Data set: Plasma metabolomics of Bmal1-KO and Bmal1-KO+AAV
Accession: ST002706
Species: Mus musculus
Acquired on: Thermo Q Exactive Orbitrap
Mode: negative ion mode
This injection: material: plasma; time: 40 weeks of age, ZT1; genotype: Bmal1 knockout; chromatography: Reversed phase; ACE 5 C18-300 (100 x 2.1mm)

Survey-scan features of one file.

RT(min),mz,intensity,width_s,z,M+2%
1.50,133.050,1.7e6,4,1,-
1.50,180.033,1.2e6,3,1,4
1.50,281.054,4.6e6,3,1,33
1.50,216.031,3.3e6,3,-,-
1.50,245.077,2.1e6,3,1,2
1.52,145.014,6.2e6,3,1,1
1.52,175.072,4.8e6,3,1,1
1.52,132.066,1.1e6,3,1,-
1.54,173.056,2.0e6,5,1,-
1.57,243.062,1.3e7,3,1,2
1.65,147.030,3.6e6,4,1,1
1.68,133.050,1.9e6,4,1,-
1.69,131.035,1.0e7,4,1,1
1.70,243.048,1.1e6,4,1,1
1.72,173.056,3.6e6,4,1,1
1.73,242.078,5.4e6,3,1,1
1.73,288.083,2.1e6,3,1,3
1.75,173.986,9.6e5,3,1,5
1.75,129.019,2.6e6,4,1,1
1.78,203.997,1.0e6,3,1,5
1.80,113.024,1.4e6,4,1,-
1.81,116.035,1.3e6,4,1,1
1.82,215.033,2.2e7,1,-,-
1.82,217.029,7.1e6,1,-,-
1.82,92.928,5.3e6,1,-,-
1.82,112.985,5.2e6,32,1,-
1.82,179.056,4.5e6,1,1,1
1.82,94.925,3.5e6,1,-,-
1.82,102.956,2.3e6,1,-,-
1.82,269.088,1.9e6,1,1,2
1.82,225.061,1.8e6,1,1,-
1.82,101.024,1.4e6,1,1,-
1.82,119.035,1.3e6,1,-,-
1.82,143.035,1.1e6,1,1,-
1.86,88.988,3.8e6,39,-,-
1.87,160.061,1.9e6,4,1,1
1.87,103.040,1.7e6,3,1,1
1.87,173.009,1.0e6,4,1,1
1.92,128.035,1.6e7,3,1,1
1.97,257.016,9.7e5,5,-,-
1.97,335.049,1.4e8,3,1,2
1.97,168.018,2.6e6,5,-,-
1.97,167.021,2.2e8,5,1,1
1.98,357.031,1.2e7,5,1,2
2.01,235.008,2.3e6,4,1,1
2.02,191.019,5.6e6,4,1,2
2.02,203.997,1.2e6,5,1,5
2.06,151.007,4.3e6,3,1,4
2.08,130.051,1.4e6,6,1,-
2.18,115.004,4.1e6,4,1,1
2.26,229.069,7.7e6,4,1,1
2.26,171.027,8.4e6,6,1,-
2.27,103.040,8.4e7,4,1,1
2.29,175.072,1.9e6,3,1,2
2.29,221.077,1.3e6,3,1,1
2.31,130.087,9.9e6,4,1,-
2.32,198.074,2.9e6,5,1,-
2.35,188.056,1.3e6,4,1,1
2.36,133.050,9.5e5,3,1,1
2.37,130.051,5.6e6,3,1,1
2.39,121.044,8.5e6,3,1,1
2.40,147.030,1.2e6,4,1,-
2.40,243.048,1.5e6,2,1,-
2.41,185.006,1.1e6,7,1,-
2.42,88.988,4.8e6,240,-,-
2.43,73.029,7.5e6,4,1,-
2.43,279.009,9.8e5,5,1,-
2.44,117.019,2.3e8,4,1,1
2.44,257.027,1.5e7,4,1,2
2.44,99.008,3.0e6,4,1,-
2.45,188.002,1.3e6,3,-,-
2.48,243.048,2.8e6,3,1,2
2.48,103.040,4.8e7,4,1,1
2.50,229.069,1.9e6,4,1,2
2.50,171.027,3.2e6,4,1,-
2.58,185.056,2.1e6,4,1,1
2.59,547.328,1.1e6,5,1,5
2.59,130.087,2.0e7,5,1,-
2.59,198.074,4.7e6,7,1,1
2.59,215.033,1.5e6,1,-,-
2.59,179.056,1.1e6,3,1,-
2.63,173.009,1.3e6,4,1,2
2.67,189.040,1.2e7,4,1,1
2.77,188.002,3.9e6,5,1,4
3.01,311.049,3.9e6,5,-,-
3.01,243.062,6.2e7,5,1,2
3.01,289.067,2.4e7,5,1,2
3.01,279.039,9.2e6,4,1,31
3.01,111.020,1.1e6,5,1,-
3.03,333.093,3.0e6,6,1,-
3.03,174.956,1.3e6,51,1,-
3.03,357.055,1.2e6,6,1,-
3.11,285.061,1.1e6,5,1,2
3.18,161.045,2.6e6,5,1,-
3.22,115.040,3.6e6,11,-,-
3.52,180.066,7.7e7,3,1,-
3.52,186.086,4.8e6,3,-,-
3.52,361.140,1.1e6,3,1,-
3.52,389.142,1.1e6,4,1,-
3.54,383.122,9.8e6,6,1,-
